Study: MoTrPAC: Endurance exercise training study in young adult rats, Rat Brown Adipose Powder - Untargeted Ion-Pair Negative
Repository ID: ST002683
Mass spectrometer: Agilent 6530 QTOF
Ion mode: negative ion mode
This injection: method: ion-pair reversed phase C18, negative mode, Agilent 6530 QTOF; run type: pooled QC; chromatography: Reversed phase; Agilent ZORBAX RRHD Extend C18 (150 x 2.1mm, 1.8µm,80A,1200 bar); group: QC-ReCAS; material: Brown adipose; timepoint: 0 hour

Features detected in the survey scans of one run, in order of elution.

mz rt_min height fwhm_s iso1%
659.102 2.40 1.8e3 9 -
549.051 2.40 1.8e3 21 -
621.125 2.40 1.8e3 10 -
759.348 2.40 1.8e3 5 -
620.220 2.40 1.7e3 4 -
631.152 2.40 1.7e3 9 -
459.126 2.41 6.9e3 9 29
306.051 2.41 6.9e3 10 -
600.249 2.41 6.4e3 8 -
671.324 2.41 5.7e3 7 -
465.144 2.41 5.3e3 8 -
100.933 2.41 5.0e3 14 -
270.005 2.41 4.2e3 10 -
694.207 2.41 4.1e3 8 -
430.077 2.41 3.8e3 10 -
765.279 2.41 3.0e3 5 -
295.204 2.41 2.9e3 6 -
599.142 2.41 2.9e3 12 -
753.327 2.41 2.9e3 7 -
601.358 2.41 2.7e3 4 -
561.169 2.41 2.6e3 8 -
303.942 2.41 2.5e3 10 -
368.076 2.41 2.4e3 8 -
532.194 2.41 2.3e3 5 -
535.199 2.41 2.3e3 9 -
625.204 2.41 2.3e3 7 -
596.128 2.41 2.2e3 5 -
565.150 2.41 2.2e3 6 -
658.164 2.41 2.0e3 5 -
567.190 2.41 2.0e3 5 -
641.125 2.41 2.0e3 14 -
384.145 2.41 2.0e3 10 -
728.026 2.41 1.9e3 14 -
385.139 2.41 1.9e3 6 -
456.122 2.41 1.8e3 4 -
782.227 2.41 1.8e3 5 -
256.846 2.41 1.8e3 10 -
468.052 2.41 1.7e3 20 -
858.211 2.41 1.7e3 7 -
707.134 2.41 1.7e3 7 -
